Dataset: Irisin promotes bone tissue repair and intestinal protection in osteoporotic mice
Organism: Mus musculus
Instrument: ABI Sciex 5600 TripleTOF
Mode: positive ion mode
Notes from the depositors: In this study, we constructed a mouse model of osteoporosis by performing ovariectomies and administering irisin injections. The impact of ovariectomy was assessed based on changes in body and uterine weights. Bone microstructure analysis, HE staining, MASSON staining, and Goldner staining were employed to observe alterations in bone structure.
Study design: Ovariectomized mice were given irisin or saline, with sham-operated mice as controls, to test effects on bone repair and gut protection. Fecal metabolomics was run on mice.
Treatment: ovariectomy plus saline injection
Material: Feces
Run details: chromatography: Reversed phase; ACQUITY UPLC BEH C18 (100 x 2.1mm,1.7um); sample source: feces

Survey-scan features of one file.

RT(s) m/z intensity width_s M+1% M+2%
274 303.170 6.7e5 8 - -
275 297.242 6.3e6 13 17 -
275 315.253 4.3e6 13 21 -
275 279.232 3.9e6 14 - -
275 489.320 3.0e6 6 31 -
275 355.245 2.1e6 12 - -
275 421.306 1.9e6 5 31 -
275 471.310 1.6e6 11 27 -
275 439.320 1.6e6 13 36 -
275 243.618 1.4e6 13 36 -
275 254.139 1.0e6 6 - -
275 163.075 1.0e6 14 - -
275 321.242 7.6e5 42 - -
275 411.325 7.0e5 5 - -
275 417.336 5.8e5 9 - -
275 334.275 3.8e6 4 18 -
275 803.566 1.2e6 5 44 -
275 307.263 7.3e5 15 - -
276 359.258 6.2e6 5 24 -
276 341.247 4.9e6 5 28 -
277 110.522 2.1e6 12 - -
277 441.336 1.0e6 9 41 -
277 412.305 1.0e6 6 - -
277 289.252 8.3e5 6 - -
277 347.258 7.9e5 6 - -
277 377.268 7.7e5 6 - -
277 480.314 6.9e5 4 - -
277 232.133 1.5e6 6 - -
277 99.014 1.4e6 3 - -
277 959.520 1.4e6 4 - -
277 469.331 8.1e5 12 - -
277 307.190 7.3e5 13 - -
277 517.291 7.0e5 6 - -
277 363.216 5.8e5 6 - -
279 437.301 3.8e6 6 - -
279 373.293 7.8e5 6 - -
279 815.566 2.6e6 5 69 -
279 273.639 2.5e6 17 20 -
279 335.237 1.6e6 4 - -
279 424.305 1.4e6 6 - -
279 245.153 8.6e5 10 - -
279 459.347 8.0e5 10 - -
279 383.327 7.1e5 5 - -
280 482.330 1.3e6 11 - -
280 319.227 7.3e5 36 - -
280 266.167 6.0e5 21 - -
281 286.166 4.8e6 25 20 -
281 456.768 4.6e6 5 64 -
281 448.781 4.0e6 8 45 -
281 431.276 2.0e6 3 37 -
281 264.132 1.8e6 25 32 -
281 640.397 1.7e6 5 78 -
281 844.542 9.4e5 3 123 -
281 90.842 9.3e5 3 - -
281 432.310 8.3e5 6 - -
281 207.174 8.3e5 153 - -
281 633.415 7.4e5 4 - -
282 311.221 3.3e6 13 22 -
282 424.365 2.1e6 5 - -
282 442.376 1.9e6 5 - -
282 423.263 1.8e6 4 33 -
282 224.128 1.7e6 15 - -
282 836.554 1.6e6 4 102 -
282 157.122 1.5e6 11 - -
282 274.157 1.2e6 10 43 -
282 429.261 9.2e5 5 - -
282 104.836 7.0e5 3 - -
282 600.397 6.5e5 3 - -
282 414.299 6.4e5 4 - -
282 617.404 6.1e5 4 - -
282 290.269 3.9e6 3 - -
282 284.645 1.5e6 11 - -
282 119.090 6.3e5 58 - -
283 186.222 5.3e6 4 12 -
283 274.268 3.3e6 5 - -
283 406.353 3.1e6 4 24 -
283 110.522 1.9e6 2 - -
284 427.321 3.1e6 5 33 -
284 299.237 2.6e6 4 28 -
284 372.261 1.8e6 27 - -
284 287.221 1.4e6 6 - -
284 269.211 1.4e6 7 - -
284 501.295 1.3e6 5 - -
284 456.332 4.2e6 3 - -
284 249.148 6.7e5 13 - -
285 99.014 1.3e6 8 - -
285 426.321 1.3e6 7 - -
285 257.162 6.2e5 18 - -
286 235.169 1.9e6 18 - -
286 329.243 3.4e6 7 21 9
286 244.263 2.6e6 5 - -
286 254.248 1.6e6 4 - -
286 198.149 8.1e5 9 - -
286 351.225 6.2e5 6 - -
287 464.283 1.6e6 6 36 -
288 99.014 1.5e6 6 - -
288 231.138 1.4e6 6 - -
288 353.231 1.3e6 17 - -
288 302.196 6.9e5 6 - -
290 200.237 5.2e6 4 14 -
290 617.404 9.1e5 4 40 -
291 441.372 6.1e6 4 33 -
291 423.362 5.6e6 6 - -
291 913.515 2.3e6 4 51 -
291 599.394 1.7e6 6 40 -
291 409.295 1.6e6 4 - -
291 317.680 1.3e6 6 39 -
291 387.253 1.1e6 11 36 -
291 438.308 9.9e5 6 - -
291 425.306 9.1e5 6 - -
291 410.290 7.3e5 6 - -
291 409.310 6.2e5 19 - -
291 405.264 5.8e6 5 30 -
291 313.237 2.9e6 10 22 -
291 442.353 1.7e6 4 - -
291 305.211 6.5e5 6 - -
292 797.468 6.1e6 4 44 13
292 480.314 4.3e6 5 33 -
292 110.522 2.9e6 20 - -
292 228.196 2.0e6 10 14 -
292 413.305 1.3e6 13 - -
292 444.249 6.2e5 3 - -
293 445.304 6.7e6 5 24 -
293 461.277 9.7e5 4 - -
293 522.427 8.0e5 5 - -
293 243.630 7.6e5 6 - -
293 405.311 7.6e5 6 - -
293 362.248 7.5e5 4 - -
293 95.044 7.2e5 26 - -
293 215.128 6.1e5 8 - -
293 199.133 6.0e5 6 - -
294 181.122 1.2e6 10 - -
294 501.322 8.3e5 5 - -
294 258.279 6.9e5 4 - -
295 99.014 1.6e6 13 - -
295 489.321 1.4e6 8 36 -
295 519.331 7.5e5 4 - -
295 94.546 6.3e5 79 - -
295 475.343 2.5e6 6 36 -
295 279.093 1.5e6 6 - -
295 83.536 6.5e5 27 - -
296 214.253 1.3e6 7 - -
296 369.263 1.1e6 15 - -
298 284.657 2.1e6 8 33 -
298 272.129 1.8e6 8 26 -
298 288.253 1.1e6 5 - -
298 500.304 3.4e6 5 24 -
298 767.457 1.6e6 4 59 -
298 482.293 1.3e6 6 - -
298 264.143 1.0e6 13 32 -
298 494.347 6.7e5 3 - -
299 239.164 9.1e5 13 - -
299 521.293 6.4e5 7 - -
300 292.643 1.3e6 8 36 -
300 487.341 8.8e5 10 - -
300 439.321 2.9e6 10 25 -
300 421.310 6.6e5 14 - -
301 295.190 3.2e6 5 18 -
301 158.154 3.2e6 10 - -
301 253.643 1.1e6 6 - -
301 941.509 6.7e5 6 - -
302 265.151 4.5e6 7 30 -
302 337.252 2.0e6 6 27 -
302 255.159 1.1e6 6 - -
302 244.638 3.5e6 6 24 -
302 834.606 1.9e6 4 54 -
302 504.240 1.7e6 6 30 -
302 839.563 1.2e6 4 50 -
302 454.352 1.2e6 6 - -
302 277.180 1.2e6 6 - -
302 799.571 1.0e6 3 47 -
302 345.639 9.1e5 6 - -
302 428.268 7.6e5 4 63 -
302 463.214 7.3e5 5 - -
302 140.068 7.1e5 8 - -
302 202.033 6.6e5 7 - -
303 524.371 2.0e6 49 - -
303 424.306 1.6e6 5 - -
303 431.277 1.5e6 6 - -
303 708.387 1.3e6 5 59 -
303 487.305 9.2e5 13 - -
303 321.112 7.0e5 11 - -
303 762.307 6.9e5 5 - -
303 447.250 6.4e5 4 - -
303 323.644 6.3e5 5 - -
304 419.290 1.5e6 13 - -
304 171.014 8.8e5 6 - -
304 162.542 6.0e5 6 - -
305 118.065 6.3e6 6 9 -
305 169.532 4.4e6 7 14 -
305 182.522 4.1e6 7 13 -
305 319.190 3.9e6 5 19 -
305 119.073 2.8e6 6 - -
305 177.519 2.7e6 7 - -
305 395.045 1.8e6 6 - -
305 294.993 1.7e6 6 - -
305 161.544 1.6e6 7 - -
305 169.512 1.6e6 8 - -
305 263.010 1.6e6 4 - -
305 653.111 1.5e6 4 - -
305 141.010 1.5e6 6 - -
305 202.035 1.4e6 5 - -
305 202.037 1.3e6 4 - -
305 183.521 1.3e6 8 - -
305 180.021 1.2e6 6 - -
305 441.272 1.2e6 5 - -
305 655.108 1.1e6 4 - -
305 191.527 1.1e6 6 - -
305 436.072 1.0e6 6 - -
305 264.009 9.8e5 5 - -
305 137.015 8.6e5 4 - -
305 77.039 7.7e5 6 - -
305 401.280 7.3e5 10 - -
305 322.082 6.9e5 5 - -
305 226.026 6.9e5 6 - -
305 117.057 6.0e5 5 - -
305 168.513 4.8e6 6 16 -
305 437.301 3.6e6 5 24 -
305 160.527 3.0e6 8 15 -
305 459.283 2.0e6 4 32 -
305 170.531 1.5e6 7 - -
305 189.026 1.5e6 8 - -
305 181.040 1.3e6 9 - -
305 178.517 9.4e5 7 - -
305 299.972 6.8e5 4 - -
305 182.039 6.0e5 8 - -
306 347.279 3.4e6 4 26 -
306 455.352 1.2e6 10 38 -
306 329.268 1.1e6 4 - -
306 161.526 1.0e6 6 - -
306 473.362 8.1e5 8 - -
307 598.337 3.1e6 13 39 -
307 362.248 2.5e6 3 31 -
309 596.322 9.4e5 6 48 -
309 437.339 8.5e5 7 - -
309 281.247 5.2e6 4 21 -
309 299.258 3.2e6 4 21 -
309 317.269 2.2e6 5 22 -
309 125.986 1.7e6 57 - -
309 471.311 1.2e6 13 30 -
309 263.237 1.2e6 5 - -
309 801.586 8.9e5 5 - -
309 362.290 6.3e5 9 - -
310 375.289 4.4e6 11 28 -
310 167.013 2.9e6 57 - -
310 339.268 2.8e6 4 32 -
310 99.014 1.4e6 8 - -
310 161.132 1.2e6 10 - -
310 151.035 7.8e5 49 - -
310 367.246 7.8e5 12 - -
310 189.164 6.0e5 71 - -
311 595.374 8.0e5 4 - -
311 439.357 7.6e5 7 - -
311 367.205 6.5e5 8 - -
312 309.242 1.1e6 8 - -
312 415.321 2.0e6 5 34 -
312 397.310 1.4e6 6 - -
312 286.310 1.2e6 4 - -
312 227.164 8.3e5 9 - -
313 424.223 4.8e6 4 26 7
313 162.055 2.4e6 14 - -
313 208.060 2.3e6 11 - -
313 387.253 1.9e6 6 34 -
313 318.300 1.0e6 7 - -
313 425.338 1.0e6 4 - -
313 503.337 8.7e5 6 - -
313 475.318 7.9e5 4 - -
314 346.332 1.3e6 4 - -
314 450.321 1.1e6 4 - -
314 258.279 2.8e6 4 22 -
314 371.279 8.5e5 8 - -
314 407.327 8.1e5 4 - -
314 232.133 8.0e5 6 - -
314 411.272 6.0e5 4 - -
316 422.208 1.7e6 4 26 -
316 473.326 6.6e6 6 28 -
316 314.052 6.6e5 4 - -
317 471.347 2.4e6 5 35 -
317 351.230 1.6e6 4 - -
317 172.170 1.1e6 6 - -
317 453.336 1.0e6 9 - -
317 111.522 7.4e5 11 - -
318 191.107 9.3e5 12 - -
318 177.055 9.3e5 13 - -
319 289.180 2.4e6 6 17 -
319 151.075 1.5e6 9 - -
319 307.190 1.4e6 8 21 -
319 277.216 3.7e6 8 22 -
319 501.321 2.9e6 6 33 -
319 313.237 2.8e6 11 23 -
319 99.014 1.7e6 14 - -
319 335.220 1.1e6 14 - -
319 483.310 6.7e5 10 - -
320 110.522 2.8e6 56 - -
320 466.364 1.5e6 10 28 -
320 343.263 8.6e5 5 - -
320 104.030 6.7e5 31 - -
321 459.262 1.4e6 9 28 -
321 258.630 6.2e5 6 - -
321 111.522 1.0e6 4 - -
322 337.235 4.1e6 5 19 -
322 197.617 2.3e6 5 - -
322 487.342 1.3e6 7 - -
322 469.331 1.1e6 8 - -
322 360.311 1.0e6 6 - -
322 599.394 8.7e5 5 - -
322 617.404 6.7e5 4 - -
322 353.210 6.2e5 5 - -
323 369.172 2.1e6 4 - -
323 261.221 1.6e6 5 - -
323 123.117 1.6e6 19 - -
323 352.210 1.4e6 8 - -
323 282.170 8.5e5 6 - -
324 111.522 7.8e5 3 - -
324 141.127 6.3e5 17 - -
324 299.258 1.8e6 11 22 -
324 243.141 1.2e6 9 - -
324 311.185 9.5e5 7 - -
325 431.316 1.1e6 12 - -
326 413.305 2.1e6 10 34 -
326 492.368 1.8e6 3 32 -
326 582.342 1.6e6 4 38 -
326 317.680 1.0e6 6 44 -
326 285.242 9.3e5 7 - -
326 437.305 3.5e6 4 35 -
326 387.289 1.7e6 5 26 -
326 239.143 1.6e6 8 33 -
326 179.107 1.2e6 13 - -
326 425.305 9.8e5 12 - -
326 199.169 9.5e5 326 - -
326 175.148 9.5e5 13 - -
326 193.159 8.8e5 17 - -
326 213.148 6.7e5 6 - -
328 197.154 7.6e5 15 - -
328 111.522 7.3e5 4 - -
328 236.106 2.6e6 5 30 -
328 768.537 9.8e5 3 - -
328 435.334 6.5e5 5 - -
329 228.120 3.5e6 5 26 -
329 449.349 3.0e6 6 24 -
329 414.215 2.8e6 6 15 -
329 441.373 2.1e6 7 27 -
329 773.493 2.0e6 4 44 -
329 329.214 9.8e5 23 - -
329 446.312 9.0e5 6 - -
330 339.268 4.0e6 8 27 -
330 277.667 2.2e6 5 35 -
330 257.154 2.1e6 5 35 -
330 488.246 1.1e6 6 - -
330 416.316 1.0e6 4 - -
330 99.014 1.3e6 5 - -
331 457.331 4.3e6 9 27 -
331 439.321 1.6e6 11 29 -
331 111.522 7.9e5 10 - -
332 405.264 3.3e6 4 25 -
333 415.321 2.3e6 9 26 -
334 503.337 1.6e6 4 35 -
334 248.157 7.7e5 6 - -
335 413.266 5.0e6 5 28 -
335 256.146 3.6e6 7 31 -
335 647.509 2.6e6 12 43 -
335 264.132 2.3e6 7 35 -
335 309.257 2.1e6 4 26 -
335 265.151 1.7e6 4 - -
335 408.311 1.6e6 4 30 -
335 486.230 1.2e6 5 32 -
335 410.258 1.1e6 4 - -
335 337.252 1.1e6 6 - -
335 669.491 1.1e6 4 - -
335 410.762 1.0e6 32 - -
335 247.140 9.3e5 6 - -
335 429.240 8.1e5 4 - -
335 803.542 8.1e5 3 74 -
335 145.101 7.5e5 10 - -
335 781.558 6.8e5 5 - -
335 246.121 6.6e5 8 - -
335 598.337 4.3e6 8 42 8
335 119.085 3.5e6 6 13 -
335 255.127 2.3e6 6 42 -
335 276.659 1.9e6 6 33 -
335 798.587 9.8e5 4 - -
335 322.274 6.7e5 10 - -
337 437.193 4.3e6 6 28 -
337 460.269 3.4e6 6 29 -
337 453.167 3.0e6 6 24 -
337 514.316 1.4e6 6 32 -
337 165.091 1.3e6 8 - -
337 281.138 1.1e6 5 - -
337 192.065 9.1e5 10 - -
337 255.582 7.6e5 7 - -
337 333.170 7.3e5 4 - -
337 299.306 6.0e5 7 - -
337 135.080 1.7e6 17 - -
337 247.596 1.3e6 5 34 -
337 235.069 6.9e5 6 - -
338 323.222 1.9e6 5 17 -
339 208.060 5.1e6 8 10 -
339 162.055 3.4e6 9 - -
339 351.253 1.5e6 11 25 -
339 580.327 1.4e6 5 39 -
